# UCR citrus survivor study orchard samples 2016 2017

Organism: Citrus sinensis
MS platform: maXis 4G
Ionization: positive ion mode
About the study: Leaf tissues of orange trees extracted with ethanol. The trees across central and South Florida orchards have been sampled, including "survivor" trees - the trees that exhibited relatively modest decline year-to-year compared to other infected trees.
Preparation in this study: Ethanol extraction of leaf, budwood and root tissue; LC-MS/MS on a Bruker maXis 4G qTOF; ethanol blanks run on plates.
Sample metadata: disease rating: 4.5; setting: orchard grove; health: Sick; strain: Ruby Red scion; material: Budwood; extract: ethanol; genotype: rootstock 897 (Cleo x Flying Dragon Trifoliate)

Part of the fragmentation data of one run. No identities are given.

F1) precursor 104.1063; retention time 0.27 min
strong (>30%): 104.106
medium (5-30%): 86.060 87.043
weak (<5%): 87.020

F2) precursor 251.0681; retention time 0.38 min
strong (>30%): 234.955 251.066
medium (5-30%): 85.028 98.978 113.958 129.102 132.985 136.062 138.950 187.017 191.036 201.014 208.976 214.920 216.934 217.054 218.997 225.995 226.995 229.017

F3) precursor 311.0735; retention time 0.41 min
strong (>30%): 311.073
medium (5-30%): 130.046 212.975 252.071 269.081 294.919 309.127
weak (<5%): 95.081 132.954 145.045 174.899 178.965 178.997 186.982 233.032 245.977 247.024 251.065 252.967 252.999 288.913 291.973

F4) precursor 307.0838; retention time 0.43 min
strong (>30%): 127.038
medium (5-30%): 84.042 85.039 97.026 102.056 128.042 130.048 162.019 177.032 179.049 199.071 224.969 231.043 235.023 276.068 305.121 307.084
weak (<5%): 99.044 113.037 182.967 223.030 288.022

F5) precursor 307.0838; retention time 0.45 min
strong (>30%): 84.045 127.037 130.050 307.082
medium (5-30%): 76.041 128.043 147.071 162.020 170.995 179.048 186.970 191.013 191.048 202.976 231.041 232.045 235.022 242.979 243.046 253.072 260.096 305.121

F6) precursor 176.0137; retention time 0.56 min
strong (>30%): 119.052 135.117 150.012 158.971 161.028 176.012
medium (5-30%): 119.081 125.000 132.038 133.989 149.057 149.977 156.973 158.004 164.982

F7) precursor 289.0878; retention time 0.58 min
strong (>30%): 229.084 251.066 289.086
medium (5-30%): 127.034 185.040 187.037 189.055 196.056 209.945 223.042 225.195 229.179 238.921 242.064 246.936 248.917 251.010 255.040 266.075 267.065 267.902 272.932

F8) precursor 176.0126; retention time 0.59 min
strong (>30%): 106.996 115.003 125.000 130.004 132.037 134.948 146.897 150.014 156.967 158.001 159.065 161.038 168.969 170.958
medium (5-30%): 115.981

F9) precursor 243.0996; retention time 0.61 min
strong (>30%): 131.050 187.041 189.052 197.091 201.056
medium (5-30%): 117.055 135.039 159.044 163.047 166.075 171.814 173.060 175.040 182.994 183.076 184.091 188.069 196.051 197.049 202.060 219.940 241.149

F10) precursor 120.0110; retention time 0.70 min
strong (>30%): 96.994 120.009

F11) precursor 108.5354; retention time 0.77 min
strong (>30%): 87.004
medium (5-30%): 94.010 97.007 99.008

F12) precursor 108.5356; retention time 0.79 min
strong (>30%): 87.004 96.007
medium (5-30%): 77.992 99.013

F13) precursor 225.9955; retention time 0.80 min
strong (>30%): 160.964 173.057 175.039 184.967 185.969 187.036 190.952 201.984 213.054 225.992
medium (5-30%): 116.058 120.081 143.957 155.088 167.066 193.001 197.012 201.054 203.937 204.044 214.051 215.020

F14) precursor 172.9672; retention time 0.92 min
strong (>30%): 127.069 132.000 134.024 151.017 155.030 156.951 158.994 161.034 162.013 170.047 172.970
medium (5-30%): 84.959 104.006 120.968 125.983 140.114 143.997 150.012 154.950 168.026

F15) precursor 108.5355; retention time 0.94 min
strong (>30%): 98.511
medium (5-30%): 87.003 95.330 96.006 96.137 96.307 97.242 97.513 98.990 105.513

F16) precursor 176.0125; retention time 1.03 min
strong (>30%): 88.015 88.952 103.039 119.023 124.998 150.957 152.970 156.962 157.963 160.974 166.987 170.042

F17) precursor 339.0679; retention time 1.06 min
strong (>30%): 337.104 339.069
medium (5-30%): 163.151 229.082 337.064
weak (<5%): 107.082 127.037 128.043 164.157 193.050 203.176 223.002 265.035 278.970 291.072 293.032 302.848 314.939 316.096 328.018 336.929 336.989

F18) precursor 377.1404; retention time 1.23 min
strong (>30%): 377.141
medium (5-30%): 84.079 115.037 117.053 127.039 148.047 176.031 187.039 193.163 199.059 205.031 208.942 227.068 229.082 243.075 247.020 251.058 269.039 299.070 326.987 339.986 375.097

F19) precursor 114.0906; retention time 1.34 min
strong (>30%): 114.091
weak (<5%): 100.941

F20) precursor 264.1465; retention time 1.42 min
strong (>30%): 264.146
medium (5-30%): 86.097 89.108 115.087 135.047 159.080 196.065 198.951 206.011 206.112 219.081 220.095 221.067 231.023 237.034 237.061 242.079 247.092 247.130 251.085 252.912 256.126

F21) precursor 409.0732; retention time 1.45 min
strong (>30%): 409.074
medium (5-30%): 145.027 177.054 199.038 233.026
weak (<5%): 129.101 136.076 149.061 150.064 159.043 166.088 171.034 178.055 205.968 215.014 229.076 275.076 281.098 305.037 332.689 343.087 345.048

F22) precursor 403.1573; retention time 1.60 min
strong (>30%): 403.157
medium (5-30%): 84.081 105.036 133.049 145.033 177.053 178.069 201.029 227.075 227.111 229.083 249.062 259.103 320.089 353.999 357.954
weak (<5%): 160.993 161.093 176.034 304.946 324.091 364.162

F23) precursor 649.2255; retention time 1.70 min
strong (>30%): 263.070 291.064 323.089 351.084 369.101 422.159 649.225
medium (5-30%): 137.060 168.059 234.998 235.078 245.042 280.072 296.095 308.061 337.072 337.110 352.091 423.178 439.190 469.890 561.114

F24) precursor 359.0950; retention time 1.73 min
strong (>30%): 153.018 201.011 268.049 271.055 318.066 327.072 336.079 345.026
medium (5-30%): 107.046 125.059 161.016 177.052 215.069 220.022 237.029 243.062 259.042 272.059 289.080 316.903 340.077 349.655

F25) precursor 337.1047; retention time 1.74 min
strong (>30%): 337.109
medium (5-30%): 129.016 141.021 153.016 160.972 160.987 170.065 175.037 176.070 189.108 231.035 249.059 252.061 253.065 270.988 279.060 289.067 290.900 311.329 312.921 321.063 326.370

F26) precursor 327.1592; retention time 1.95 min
strong (>30%): 327.163
medium (5-30%): 133.025 155.086 166.066 168.056 185.062 199.108 203.038 203.070 222.016 223.037 235.079 239.075 252.065 261.066 271.012 271.128 281.076 285.113 297.103 309.017 325.070

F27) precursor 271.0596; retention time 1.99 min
strong (>30%): 120.080 166.084 172.076 271.060
medium (5-30%): 88.887 121.081 151.040 178.051 200.040 202.052 202.088 206.080 207.084 222.043 226.085 228.058 230.080 237.067 238.077 240.054 264.050 266.989

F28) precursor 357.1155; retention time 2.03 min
strong (>30%): 357.114
medium (5-30%): 86.095 127.142 133.029 145.059 147.052 171.064 175.075 177.004 201.058 206.074 229.016 248.073 268.941 271.124 282.104 289.060 298.114 306.021 317.105 351.114 355.114

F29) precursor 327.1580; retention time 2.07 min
strong (>30%): 327.162
medium (5-30%): 105.035 147.014 156.839 157.076 167.084 183.080 197.102 213.049 229.092 239.063 241.041 244.927 253.080 271.051 271.090 285.107 296.919 297.111 306.090 306.302 325.077

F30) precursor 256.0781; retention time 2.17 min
strong (>30%): 98.975 121.028 207.135 219.022 229.048 243.069 244.987
medium (5-30%): 133.104 155.073 158.998 177.006 179.146 205.046 219.169 231.935 232.969 233.104 236.941 236.965 244.112 247.855 252.950

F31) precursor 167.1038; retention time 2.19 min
strong (>30%): 167.101
medium (5-30%): 84.957 102.969 110.038 141.031 143.056 143.993 144.997 149.015 150.976 161.031 162.011
weak (<5%): 93.067 125.986 143.960 145.130

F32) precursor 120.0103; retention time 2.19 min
strong (>30%): 96.994 120.010
medium (5-30%): 107.513

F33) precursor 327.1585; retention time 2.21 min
strong (>30%): 239.071 285.108 327.155
medium (5-30%): 161.055 178.050 181.061 213.092 217.054 219.021 227.033 233.091 241.063 243.082 259.094 270.915 271.092 272.096 282.098 284.089 297.117 298.075 319.896

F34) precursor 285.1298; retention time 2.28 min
strong (>30%): 285.132
medium (5-30%): 113.057 150.984 156.026 162.992 172.056 175.036 181.052 183.042 198.942 202.933 206.199 214.991 215.058 221.101 226.953 231.018 245.077 261.080 262.939 264.057 265.112

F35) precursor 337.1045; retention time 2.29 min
strong (>30%): 337.106
medium (5-30%): 119.050 144.998 153.018 173.131 179.069 192.042 201.017 204.001 204.127 220.100 227.117 229.085 251.068 276.063 276.089 284.948 290.056 294.921 312.914 315.070 335.126

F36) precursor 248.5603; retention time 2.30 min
strong (>30%): 151.042 203.022 237.051 246.055
medium (5-30%): 98.974 99.045 125.994 141.055 152.040 161.014 175.048 177.007 179.027 180.024 185.015 202.954 205.083 221.034 224.921 229.001 229.070 238.953

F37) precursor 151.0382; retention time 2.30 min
strong (>30%): 151.037
medium (5-30%): 115.006 116.931 132.004 141.958
weak (<5%): 99.022 128.020

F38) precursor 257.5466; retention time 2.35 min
strong (>30%): 131.043 201.052 205.049 229.048 246.037 252.953
medium (5-30%): 87.041 95.082 127.114 170.999 175.044 194.245 202.022 210.967 216.997 219.015 232.994 234.940 237.016 243.069 254.948 256.032

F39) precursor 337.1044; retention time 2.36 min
strong (>30%): 337.103
medium (5-30%): 173.056 207.064 211.039 312.928 316.095 327.072
weak (<5%): 109.100 110.975 111.068 136.108 146.995 164.054 177.001 209.072 217.093 218.152 229.999 280.972 286.921 287.079 313.937

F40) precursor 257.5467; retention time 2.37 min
strong (>30%): 213.007 219.016 227.069 229.047 234.950 252.950
medium (5-30%): 106.015 161.065 176.078 200.081 201.003 201.049 202.027 203.035 209.163 223.070 229.099 235.950 247.006 247.046 253.943 254.964

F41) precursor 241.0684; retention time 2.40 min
strong (>30%): 241.067
medium (5-30%): 159.065 181.043
weak (<5%): 120.081 166.998 169.056 170.959 173.058 187.039 198.935 199.926 201.091 238.051

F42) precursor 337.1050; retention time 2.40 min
strong (>30%): 337.102
medium (5-30%): 139.040 177.096 179.001 194.080 228.984 235.044 241.039 246.006 247.090 261.981 271.057 287.091 296.135 305.076 312.929 321.280
weak (<5%): 107.963 171.000 195.046 223.066 315.071

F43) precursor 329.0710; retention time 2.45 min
strong (>30%): 159.064 327.159
medium (5-30%): 121.027 121.068 149.059 153.055 154.056 160.071 203.036 219.016 221.011 227.017 229.025 229.036 239.068 240.074 241.043 270.093 271.067 271.107 285.115 297.120

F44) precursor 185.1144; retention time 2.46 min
strong (>30%): 185.115
medium (5-30%): 134.020 161.035 163.961 170.040 172.967 176.028
weak (<5%): 97.966 114.041 158.941 179.045

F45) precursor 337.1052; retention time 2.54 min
strong (>30%): 337.105
medium (5-30%): 85.027 145.037 152.957 153.017 154.022 161.011 177.055 209.990 219.008 224.980 249.104 253.120 273.037 273.075 281.025 293.023 294.913 321.050 328.084 330.945
weak (<5%): 203.011

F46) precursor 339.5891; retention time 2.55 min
strong (>30%): 273.077 319.083 328.083
medium (5-30%): 85.027 112.991 119.047 140.988 142.999 147.042 153.016 177.054 203.017 216.033 219.019 237.032 253.041 273.024 274.077 276.064 291.041 310.054 329.093

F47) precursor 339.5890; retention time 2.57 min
strong (>30%): 153.017 273.075 328.081
medium (5-30%): 98.972 110.974 143.000 147.043 185.014 216.034 216.980 218.972 225.004 237.026 244.980 246.043 267.027 274.076 305.047 319.076 328.049 329.028 335.072

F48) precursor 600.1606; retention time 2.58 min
strong (>30%): 446.105 600.160
medium (5-30%): 85.028 129.054 147.063 153.019 273.075 301.057 347.043 365.052 447.112 464.125
weak (<5%): 143.004 147.042 264.124 274.080 310.070 311.025 329.039 331.100 386.075 491.085

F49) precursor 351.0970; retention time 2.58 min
strong (>30%): 273.075 328.081
medium (5-30%): 147.044 153.018 203.022 219.020 237.029 274.076 310.071 319.074 329.083 347.047
weak (<5%): 112.988 140.987 185.014 201.009 246.045 259.046 291.040 305.042 329.032 349.133

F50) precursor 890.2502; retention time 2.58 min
strong (>30%): 273.079 365.060 637.142
medium (5-30%): 85.027 129.051 165.022 205.078 229.046 246.045 263.049 274.074 315.079 347.042 401.119 419.137 435.116 449.080 581.192 582.198 600.136 823.971 890.260

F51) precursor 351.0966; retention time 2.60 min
strong (>30%): 273.074 328.082
medium (5-30%): 85.027 124.992 143.001 153.019 203.021 207.021 219.019 225.000 237.026 261.038 274.078 285.027 291.042 310.065 319.035 319.077 320.082 326.071 337.090 349.140

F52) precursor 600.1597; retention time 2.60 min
strong (>30%): 85.028 127.040 177.055 207.068 229.084 264.123 265.127 273.080 287.061 288.055 289.057 331.097 345.234 446.100
medium (5-30%): 107.088 232.092 235.089 237.030 329.033 332.016 374.991 451.118

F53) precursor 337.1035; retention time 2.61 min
strong (>30%): 326.065 337.106
medium (5-30%): 83.048 136.119 147.055 158.997 181.051 183.936 200.797 235.004 253.014 287.051 288.057 294.909 296.913 313.100 314.926 321.091 326.035 328.065
weak (<5%): 211.027 263.115

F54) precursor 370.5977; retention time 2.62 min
strong (>30%): 177.053 326.073 335.081
medium (5-30%): 93.071 127.037 133.027 145.023 165.050 175.037 201.003 219.017 237.030 253.041 261.038 266.057 325.098 327.080 327.157 332.398 341.075 350.089 359.084

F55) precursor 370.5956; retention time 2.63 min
strong (>30%): 175.039 207.064 326.075
medium (5-30%): 117.033 127.036 133.024 145.028 148.983 153.995 177.060 209.050 249.106 252.041 262.058 289.009 325.972 327.175 342.938 345.045 347.091 351.114 351.867

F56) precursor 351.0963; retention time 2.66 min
strong (>30%): 273.074 310.070 319.074 328.080 347.042
medium (5-30%): 85.028 129.055 143.002 147.046 153.017 185.009 201.006 219.021 237.029 243.020 246.046 274.071 311.019 329.032 337.086 340.090 348.046

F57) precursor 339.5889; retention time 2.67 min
strong (>30%): 85.028 153.017 273.078 310.070 328.085
medium (5-30%): 97.027 129.057 147.043 201.005 203.022 204.038 219.026 237.045 238.043 259.004 273.050 284.073 291.016 292.020 305.030 311.022 337.086

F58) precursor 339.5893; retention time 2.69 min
strong (>30%): 85.026 147.044 273.074 310.070 319.078 328.083
medium (5-30%): 86.034 153.015 163.136 177.051 202.999 206.999 246.045 250.055 263.017 274.082 275.024 311.041 311.076 326.028 329.035 332.322

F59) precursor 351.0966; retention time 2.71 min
strong (>30%): 85.027 153.017 273.078 310.069 319.075 328.081 347.042
medium (5-30%): 98.975 129.055 188.989 219.019 237.032 243.016 246.044 255.049 274.080 311.021 329.030 337.085 340.090 348.053 349.144

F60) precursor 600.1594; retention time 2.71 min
strong (>30%): 273.075
medium (5-30%): 85.028 129.054 147.064 153.019 274.079 331.101 365.050
weak (<5%): 130.058 147.045 237.026 268.997 275.081 288.060 310.068 329.036 347.047 446.099 464.129 473.079 491.083 581.185
